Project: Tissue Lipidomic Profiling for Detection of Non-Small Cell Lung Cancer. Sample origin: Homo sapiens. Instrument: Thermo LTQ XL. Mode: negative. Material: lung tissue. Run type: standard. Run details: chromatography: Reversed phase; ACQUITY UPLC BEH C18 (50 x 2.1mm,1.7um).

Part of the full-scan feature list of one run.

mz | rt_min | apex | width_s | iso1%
341.050 | 7.38 | 2.7e4 | 34 | -
161.893 | 7.38 | 2.5e4 | 27 | -
528.086 | 7.38 | 2.2e4 | 8 | -
606.103 | 7.38 | 2.1e4 | 6 | -
259.045 | 7.38 | 1.9e4 | 6 | -
689.585 | 7.38 | 1.9e4 | 13 | -
139.050 | 7.40 | 2.9e4 | 14 | -
255.072 | 7.40 | 2.5e4 | 22 | -
269.212 | 7.40 | 2.1e4 | 13 | -
204.030 | 7.42 | 2.9e4 | 82 | -
250.045 | 7.42 | 2.8e4 | 38 | -
363.010 | 7.42 | 2.7e4 | 9 | -
171.102 | 7.42 | 2.1e4 | 33 | -
187.051 | 7.42 | 2.1e4 | 11 | -
116.034 | 7.44 | 3.6e4 | 92 | -
279.010 | 7.44 | 3.2e4 | 118 | -
225.062 | 7.44 | 2.9e4 | 16 | -
213.041 | 7.44 | 2.9e4 | 14 | -
226.966 | 7.44 | 2.8e4 | 67 | -
221.800 | 7.44 | 2.7e4 | 18 | -
187.888 | 7.44 | 2.5e4 | 6 | -
306.920 | 7.46 | 3.7e4 | 51 | -
159.056 | 7.46 | 3.4e4 | 38 | -
581.051 | 7.46 | 3.3e4 | 20 | -
166.014 | 7.46 | 2.8e4 | 53 | -
252.039 | 7.46 | 2.2e4 | 5 | -
143.035 | 7.48 | 3.9e4 | 29 | -
180.030 | 7.48 | 3.5e4 | 155 | -
514.894 | 7.48 | 3.1e4 | 9 | -
373.142 | 7.48 | 2.6e4 | 16 | -
325.956 | 7.50 | 2.4e4 | 18 | -
190.062 | 7.50 | 2.3e4 | 19 | -
157.871 | 7.50 | 2.0e4 | 7 | -
306.938 | 7.52 | 3.3e4 | 58 | -
163.039 | 7.52 | 2.8e4 | 31 | -
291.034 | 7.52 | 2.8e4 | 19 | -
129.012 | 7.52 | 2.4e4 | 16 | -
145.086 | 7.52 | 2.2e4 | 7 | -
158.072 | 7.52 | 2.1e4 | 27 | -
357.099 | 7.52 | 2.0e4 | 18 | -
649.554 | 7.52 | 1.8e4 | 13 | -
200.046 | 7.54 | 2.9e4 | 44 | -
224.057 | 7.54 | 2.8e4 | 24 | -
112.952 | 7.54 | 2.7e4 | 25 | -
415.110 | 7.54 | 2.4e4 | 11 | -
360.955 | 7.54 | 2.3e4 | 21 | -
357.953 | 7.54 | 2.2e4 | 52 | -
357.056 | 7.54 | 1.9e4 | 11 | -
663.569 | 7.56 | 3.8e4 | 51 | -
253.020 | 7.56 | 3.0e4 | 12 | -
136.039 | 7.56 | 2.8e4 | 94 | -
125.899 | 7.56 | 2.8e4 | 49 | -
505.099 | 7.56 | 2.7e4 | 55 | -
427.130 | 7.56 | 2.7e4 | 8 | -
210.078 | 7.56 | 2.6e4 | 11 | -
236.058 | 7.56 | 1.9e4 | 8 | -
471.067 | 7.58 | 4.2e4 | 68 | -
187.888 | 7.58 | 2.7e4 | 46 | -
507.113 | 7.58 | 2.2e4 | 13 | -
828.594 | 7.60 | 2.6e4 | 9 | -
196.051 | 7.60 | 2.5e4 | 31 | -
145.051 | 7.62 | 5.5e4 | 21 | -
366.941 | 7.62 | 3.6e4 | 221 | -
453.087 | 7.62 | 2.3e4 | 18 | -
271.228 | 7.63 | 3.8e4 | 106 | -
728.532 | 7.63 | 3.1e4 | 27 | -
102.956 | 7.63 | 2.6e4 | 26 | -
193.029 | 7.63 | 2.3e4 | 12 | -
262.979 | 7.63 | 2.2e4 | 15 | -
252.845 | 7.65 | 5.0e4 | 79 | -
446.907 | 7.65 | 4.3e4 | 159 | -
214.062 | 7.65 | 2.5e4 | 15 | -
342.129 | 7.65 | 2.0e4 | 15 | -
254.014 | 7.67 | 2.7e4 | 16 | -
294.953 | 7.67 | 2.7e4 | 12 | -
219.009 | 7.67 | 2.5e4 | 22 | -
166.040 | 7.67 | 2.5e4 | 24 | -
189.041 | 7.67 | 2.4e4 | 36 | -
278.094 | 7.67 | 2.4e4 | 8 | -
647.063 | 7.67 | 1.9e4 | 9 | -
782.616 | 7.69 | 3.6e4 | 131 | -
147.030 | 7.69 | 2.9e4 | 45 | -
143.070 | 7.69 | 2.8e4 | 15 | -
298.004 | 7.69 | 2.5e4 | 24 | -
377.911 | 7.69 | 2.3e4 | 13 | -
179.980 | 7.69 | 2.3e4 | 28 | -
249.078 | 7.69 | 2.1e4 | 8 | -
258.951 | 7.69 | 1.7e4 | 9 | -
181.062 | 7.71 | 4.5e4 | 12 | -
809.635 | 7.71 | 3.5e4 | 52 | -
435.076 | 7.71 | 3.4e4 | 124 | -
112.990 | 7.71 | 3.1e4 | 62 | -
724.912 | 7.71 | 2.9e4 | 7 | -
186.113 | 7.71 | 2.7e4 | 54 | -
683.122 | 7.71 | 2.5e4 | 9 | -
223.046 | 7.71 | 2.0e4 | 21 | -
796.567 | 7.73 | 2.8e4 | 39 | -
221.047 | 7.73 | 2.7e4 | 18 | -
362.942 | 7.73 | 2.7e4 | 8 | -
337.206 | 7.73 | 2.6e4 | 14 | -
363.010 | 7.73 | 2.4e4 | 18 | -
166.050 | 7.73 | 2.3e4 | 8 | -
162.067 | 7.75 | 3.3e4 | 65 | -
442.998 | 7.75 | 2.9e4 | 14 | -
153.018 | 7.75 | 2.9e4 | 18 | -
302.820 | 7.75 | 2.8e4 | 39 | -
308.041 | 7.75 | 2.7e4 | 25 | -
148.014 | 7.75 | 2.2e4 | 15 | -
221.082 | 7.75 | 2.1e4 | 32 | -
120.044 | 7.75 | 2.1e4 | 13 | -
415.925 | 7.75 | 2.1e4 | 12 | -
179.035 | 7.75 | 2.0e4 | 15 | -
264.935 | 7.77 | 3.7e4 | 64 | -
125.035 | 7.77 | 2.8e4 | 15 | -
183.004 | 7.77 | 2.7e4 | 62 | -
199.849 | 7.77 | 2.7e4 | 12 | -
353.955 | 7.77 | 2.6e4 | 34 | -
213.078 | 7.77 | 2.1e4 | 31 | -
700.909 | 7.79 | 2.9e4 | 64 | -
279.010 | 7.79 | 2.8e4 | 13 | -
215.057 | 7.79 | 2.4e4 | 18 | -
213.041 | 7.79 | 2.2e4 | 13 | -
111.008 | 7.81 | 4.4e4 | 35 | -
222.878 | 7.81 | 3.2e4 | 5 | -
683.226 | 7.81 | 2.4e4 | 40 | -
212.057 | 7.81 | 2.3e4 | 12 | -
255.072 | 7.81 | 2.3e4 | 24 | -
259.934 | 7.81 | 1.9e4 | 7 | -
515.058 | 7.83 | 2.9e4 | 12 | -
111.019 | 7.83 | 2.8e4 | 72 | -
204.940 | 7.83 | 2.8e4 | 56 | -
177.019 | 7.83 | 2.7e4 | 19 | -
112.952 | 7.83 | 2.6e4 | 36 | -
310.090 | 7.83 | 2.3e4 | 7 | -
452.924 | 7.83 | 2.0e4 | 9 | -
343.124 | 7.83 | 1.7e4 | 9 | -
204.030 | 7.85 | 2.8e4 | 14 | -
368.890 | 7.85 | 2.1e4 | 21 | -
769.548 | 7.85 | 2.1e4 | 14 | -
175.959 | 7.87 | 3.3e4 | 72 | -
326.866 | 7.87 | 3.0e4 | 16 | -
152.064 | 7.87 | 3.0e4 | 82 | -
415.110 | 7.87 | 2.7e4 | 15 | -
439.077 | 7.87 | 2.6e4 | 29 | -
221.155 | 7.87 | 2.3e4 | 21 | -
170.072 | 7.87 | 2.2e4 | 15 | -
357.953 | 7.87 | 2.0e4 | 11 | -
296.948 | 7.89 | 3.9e4 | 12 | -
159.019 | 7.89 | 3.5e4 | 198 | -
112.998 | 7.89 | 3.4e4 | 78 | -
182.988 | 7.89 | 3.0e4 | 13 | -
340.204 | 7.89 | 2.6e4 | 24 | -
607.043 | 7.89 | 2.5e4 | 31 | -
237.078 | 7.89 | 2.1e4 | 7 | -
138.029 | 7.89 | 1.7e4 | 9 | -
158.892 | 7.91 | 2.9e4 | 16 | -
124.998 | 7.91 | 2.9e4 | 8 | -
437.042 | 7.91 | 2.1e4 | 8 | -
221.030 | 7.91 | 1.9e4 | 13 | -
514.893 | 7.91 | 1.9e4 | 12 | -
142.050 | 7.91 | 1.5e4 | 11 | -
271.957 | 7.93 | 4.1e4 | 14 | -
581.051 | 7.93 | 3.3e4 | 14 | -
230.956 | 7.93 | 3.0e4 | 44 | -
169.086 | 7.93 | 3.0e4 | 68 | -
248.955 | 7.93 | 2.3e4 | 9 | -
298.958 | 7.93 | 2.3e4 | 18 | -
396.113 | 7.93 | 2.2e4 | 32 | -
299.260 | 7.93 | 2.2e4 | 13 | -
178.062 | 7.93 | 2.2e4 | 11 | -
145.051 | 7.95 | 5.8e4 | 15 | -
974.978 | 7.95 | 3.2e4 | 58 | -
161.893 | 7.95 | 3.2e4 | 27 | -
273.061 | 7.95 | 2.4e4 | 21 | -
129.012 | 7.95 | 2.3e4 | 39 | -
236.058 | 7.95 | 2.2e4 | 15 | -
201.077 | 7.95 | 2.1e4 | 26 | -
135.970 | 7.95 | 2.1e4 | 18 | -
140.034 | 7.97 | 3.5e4 | 65 | -
309.174 | 7.97 | 3.3e4 | 68 | -
295.966 | 7.97 | 3.2e4 | 18 | -
151.050 | 7.97 | 3.1e4 | 33 | -
191.057 | 7.97 | 2.4e4 | 8 | -
153.018 | 7.97 | 2.0e4 | 6 | -
219.009 | 7.97 | 1.9e4 | 13 | -
185.968 | 7.99 | 3.4e4 | 109 | -
222.878 | 7.99 | 2.7e4 | 7 | -
202.939 | 7.99 | 2.3e4 | 5 | -
176.035 | 7.99 | 2.2e4 | 20 | -
297.010 | 7.99 | 2.1e4 | 35 | -
143.035 | 8.01 | 3.9e4 | 18 | -
392.931 | 8.01 | 2.7e4 | 14 | -
178.948 | 8.01 | 2.4e4 | 16 | -
281.105 | 8.01 | 1.8e4 | 16 | -
295.082 | 8.03 | 3.8e4 | 32 | -
212.057 | 8.03 | 3.0e4 | 12 | -
204.030 | 8.03 | 2.7e4 | 13 | -
190.062 | 8.03 | 2.3e4 | 12 | -
165.030 | 8.03 | 2.3e4 | 20 | -
323.060 | 8.05 | 2.5e4 | 39 | -
253.020 | 8.05 | 2.3e4 | 8 | -
257.969 | 8.05 | 2.3e4 | 9 | -
206.047 | 8.05 | 2.0e4 | 9 | -
168.056 | 8.07 | 2.8e4 | 40 | -
124.003 | 8.07 | 2.3e4 | 44 | -
209.083 | 8.07 | 1.9e4 | 19 | -
158.072 | 8.07 | 1.7e4 | 9 | -
258.952 | 8.09 | 3.2e4 | 41 | -
539.055 | 8.09 | 3.0e4 | 22 | -
278.093 | 8.09 | 2.9e4 | 11 | -
280.997 | 8.09 | 2.8e4 | 67 | -
205.918 | 8.09 | 2.8e4 | 47 | -
121.003 | 8.09 | 2.7e4 | 80 | -
196.051 | 8.09 | 2.2e4 | 9 | -
179.035 | 8.09 | 1.9e4 | 8 | -
707.184 | 8.11 | 3.3e4 | 16 | -
216.007 | 8.11 | 3.2e4 | 32 | -
221.082 | 8.11 | 2.3e4 | 6 | -
373.142 | 8.11 | 2.2e4 | 9 | -
241.073 | 8.11 | 1.8e4 | 13 | -
254.014 | 8.13 | 3.0e4 | 18 | -
369.122 | 8.13 | 2.7e4 | 45 | -
367.265 | 8.13 | 2.7e4 | 32 | -
100.932 | 8.13 | 2.3e4 | 26 | -
127.038 | 8.13 | 2.0e4 | 11 | -
205.051 | 8.13 | 1.9e4 | 8 | -
232.915 | 8.14 | 2.9e4 | 51 | -
796.567 | 8.14 | 2.7e4 | 11 | -
239.057 | 8.14 | 2.5e4 | 16 | -
144.922 | 8.14 | 2.1e4 | 11 | -
675.529 | 8.14 | 2.0e4 | 7 | -
130.050 | 8.14 | 1.6e4 | 11 | -
224.057 | 8.16 | 3.0e4 | 25 | -
135.044 | 8.16 | 3.0e4 | 20 | -
524.093 | 8.16 | 2.9e4 | 24 | -
134.046 | 8.16 | 2.5e4 | 15 | -
210.078 | 8.16 | 2.3e4 | 7 | -
202.062 | 8.16 | 1.9e4 | 12 | -
170.072 | 8.16 | 1.9e4 | 11 | -
607.043 | 8.18 | 2.6e4 | 16 | -
250.965 | 8.18 | 2.6e4 | 41 | -
125.899 | 8.18 | 2.3e4 | 15 | -
181.138 | 8.18 | 2.2e4 | 12 | -
302.820 | 8.20 | 3.1e4 | 21 | -
201.113 | 8.20 | 2.8e4 | 14 | -
190.062 | 8.20 | 2.6e4 | 24 | -
507.112 | 8.20 | 2.3e4 | 18 | -
325.956 | 8.20 | 2.2e4 | 16 | -
262.979 | 8.20 | 2.0e4 | 24 | -
208.062 | 8.22 | 3.1e4 | 87 | -
249.078 | 8.22 | 2.6e4 | 28 | -
117.054 | 8.22 | 2.6e4 | 14 | -
310.090 | 8.22 | 2.3e4 | 14 | -
298.958 | 8.24 | 3.2e4 | 12 | -
134.894 | 8.24 | 3.1e4 | 69 | -
205.025 | 8.24 | 2.9e4 | 19 | -
415.110 | 8.24 | 2.8e4 | 7 | -
728.533 | 8.24 | 2.7e4 | 11 | -
160.014 | 8.24 | 2.7e4 | 32 | -
331.973 | 8.24 | 2.0e4 | 25 | -
298.073 | 8.24 | 1.9e4 | 9 | -
211.882 | 8.26 | 3.4e4 | 22 | -
809.635 | 8.26 | 3.0e4 | 22 | -
222.078 | 8.26 | 2.7e4 | 13 | -
161.885 | 8.26 | 2.4e4 | 9 | -
166.050 | 8.26 | 2.3e4 | 9 | -
437.042 | 8.26 | 2.2e4 | 18 | -
220.063 | 8.26 | 2.1e4 | 16 | -
340.204 | 8.26 | 2.0e4 | 12 | -
165.030 | 8.26 | 2.0e4 | 8 | -
163.039 | 8.28 | 3.5e4 | 89 | -
150.030 | 8.28 | 3.4e4 | 44 | -
548.150 | 8.28 | 3.1e4 | 71 | -
204.940 | 8.28 | 3.0e4 | 12 | -
353.955 | 8.28 | 2.9e4 | 12 | -
164.895 | 8.28 | 2.9e4 | 16 | -
158.892 | 8.28 | 2.9e4 | 33 | -
581.051 | 8.28 | 2.8e4 | 14 | -
357.953 | 8.28 | 2.6e4 | 24 | -
399.960 | 8.28 | 2.3e4 | 9 | -
974.978 | 8.30 | 3.9e4 | 32 | -
118.029 | 8.30 | 3.5e4 | 34 | -
683.226 | 8.30 | 2.7e4 | 25 | -
213.077 | 8.30 | 1.7e4 | 6 | -
306.920 | 8.32 | 3.6e4 | 38 | -
216.997 | 8.32 | 3.0e4 | 13 | -
345.062 | 8.32 | 2.9e4 | 44 | -
200.046 | 8.32 | 2.9e4 | 14 | -
177.019 | 8.32 | 2.8e4 | 34 | -
187.025 | 8.32 | 2.7e4 | 68 | -
297.010 | 8.32 | 2.0e4 | 16 | -
223.046 | 8.32 | 1.9e4 | 5 | -
427.130 | 8.34 | 3.5e4 | 53 | -
291.034 | 8.34 | 2.6e4 | 68 | -
326.866 | 8.34 | 2.4e4 | 24 | -
235.063 | 8.34 | 2.2e4 | 18 | -
452.923 | 8.34 | 2.2e4 | 11 | -
168.988 | 8.34 | 2.0e4 | 18 | -
212.057 | 8.36 | 2.9e4 | 9 | -
306.938 | 8.36 | 2.5e4 | 14 | -
396.113 | 8.36 | 2.5e4 | 11 | -
363.010 | 8.36 | 2.3e4 | 29 | -
290.040 | 8.36 | 2.1e4 | 9 | -
127.038 | 8.36 | 1.9e4 | 12 | -
271.957 | 8.38 | 4.7e4 | 20 | -
241.093 | 8.38 | 2.4e4 | 36 | -
195.050 | 8.38 | 2.3e4 | 15 | -
309.175 | 8.38 | 2.2e4 | 14 | -
253.093 | 8.38 | 2.2e4 | 14 | -
135.030 | 8.40 | 3.6e4 | 8 | -
221.800 | 8.40 | 3.0e4 | 73 | -
298.958 | 8.40 | 2.7e4 | 13 | -
368.890 | 8.40 | 2.3e4 | 14 | -
124.003 | 8.40 | 2.2e4 | 12 | -
409.085 | 8.40 | 2.1e4 | 6 | -
304.914 | 8.42 | 5.0e4 | 16 | -
355.086 | 8.42 | 3.6e4 | 318 | -
135.970 | 8.42 | 1.7e4 | 9 | -
153.018 | 8.44 | 3.3e4 | 39 | -
102.956 | 8.44 | 2.1e4 | 18 | -
157.011 | 8.46 | 3.6e4 | 152 | -
112.998 | 8.46 | 3.5e4 | 22 | -
591.078 | 8.46 | 3.4e4 | 64 | -
205.025 | 8.46 | 2.6e4 | 16 | -
808.993 | 8.46 | 2.4e4 | 5 | -
518.990 | 8.46 | 2.3e4 | 16 | -
214.062 | 8.46 | 2.2e4 | 14 | -
167.985 | 8.46 | 2.2e4 | 13 | -
210.078 | 8.46 | 1.8e4 | 11 | -
343.125 | 8.46 | 1.8e4 | 11 | -
147.030 | 8.48 | 3.3e4 | 53 | -
193.029 | 8.48 | 3.1e4 | 46 | -
125.023 | 8.48 | 3.0e4 | 126 | -
196.051 | 8.48 | 2.9e4 | 18 | -
360.954 | 8.48 | 2.8e4 | 21 | -
202.062 | 8.48 | 2.4e4 | 31 | -
198.041 | 8.48 | 2.2e4 | 14 | -
169.086 | 8.48 | 2.2e4 | 11 | -
181.062 | 8.50 | 5.1e4 | 26 | -
607.044 | 8.50 | 3.0e4 | 18 | -
700.910 | 8.50 | 2.4e4 | 7 | -
254.014 | 8.50 | 2.3e4 | 12 | -
215.057 | 8.50 | 1.9e4 | 13 | -
405.907 | 8.50 | 1.7e4 | 7 | -
295.082 | 8.52 | 3.8e4 | 62 | -
471.984 | 8.52 | 3.5e4 | 82 | -
298.004 | 8.52 | 3.0e4 | 28 | -
178.993 | 8.52 | 2.9e4 | 61 | -
539.055 | 8.52 | 2.8e4 | 16 | -
191.057 | 8.52 | 2.2e4 | 11 | -
225.796 | 8.52 | 2.2e4 | 15 | -
143.035 | 8.54 | 3.5e4 | 18 | -
367.265 | 8.54 | 3.3e4 | 20 | -
191.046 | 8.54 | 2.8e4 | 15 | -
166.040 | 8.54 | 2.7e4 | 68 | -
369.122 | 8.54 | 2.7e4 | 6 | -
159.056 | 8.54 | 2.5e4 | 29 | -
255.073 | 8.54 | 2.5e4 | 21 | -
179.035 | 8.54 | 2.4e4 | 11 | -
220.062 | 8.54 | 2.4e4 | 9 | -
184.889 | 8.54 | 2.2e4 | 18 | -
795.564 | 8.54 | 1.8e4 | 14 | -
178.062 | 8.56 | 2.7e4 | 12 | -
524.094 | 8.56 | 2.6e4 | 11 | -
381.088 | 8.56 | 2.1e4 | 7 | -
347.938 | 8.56 | 1.9e4 | 6 | -
442.998 | 8.58 | 2.7e4 | 20 | -
170.072 | 8.58 | 2.6e4 | 12 | -
310.132 | 8.58 | 2.3e4 | 15 | -
117.054 | 8.60 | 2.6e4 | 15 | -
286.970 | 8.60 | 2.5e4 | 32 | -
130.050 | 8.60 | 2.3e4 | 22 | -
112.952 | 8.60 | 2.3e4 | 8 | -
528.086 | 8.60 | 2.1e4 | 12 | -
201.113 | 8.60 | 1.8e4 | 12 | -
455.062 | 8.61 | 4.2e4 | 18 | -
453.087 | 8.61 | 2.9e4 | 26 | -
230.956 | 8.61 | 2.8e4 | 35 | -
234.158 | 8.61 | 2.7e4 | 25 | -
280.997 | 8.61 | 2.6e4 | 15 | -
238.073 | 8.61 | 2.0e4 | 11 | -
292.056 | 8.63 | 4.5e4 | 29 | -
164.035 | 8.63 | 3.7e4 | 54 | -
204.940 | 8.63 | 2.9e4 | 54 | -
236.058 | 8.63 | 2.4e4 | 11 | -
127.038 | 8.63 | 2.3e4 | 20 | -
196.910 | 8.63 | 2.0e4 | 8 | -
172.941 | 8.65 | 4.4e4 | 56 | -
340.130 | 8.65 | 3.8e4 | 54 | -
187.014 | 8.65 | 2.9e4 | 15 | -
285.967 | 8.65 | 2.6e4 | 14 | -
124.003 | 8.65 | 2.6e4 | 32 | -
534.923 | 8.65 | 2.6e4 | 8 | -
683.121 | 8.65 | 2.6e4 | 12 | -
175.051 | 8.65 | 2.3e4 | 14 | -
213.042 | 8.65 | 2.3e4 | 15 | -
186.113 | 8.65 | 2.0e4 | 22 | -
808.632 | 8.67 | 5.7e4 | 24 | -
120.044 | 8.67 | 3.1e4 | 16 | -
257.842 | 8.67 | 2.5e4 | 11 | -
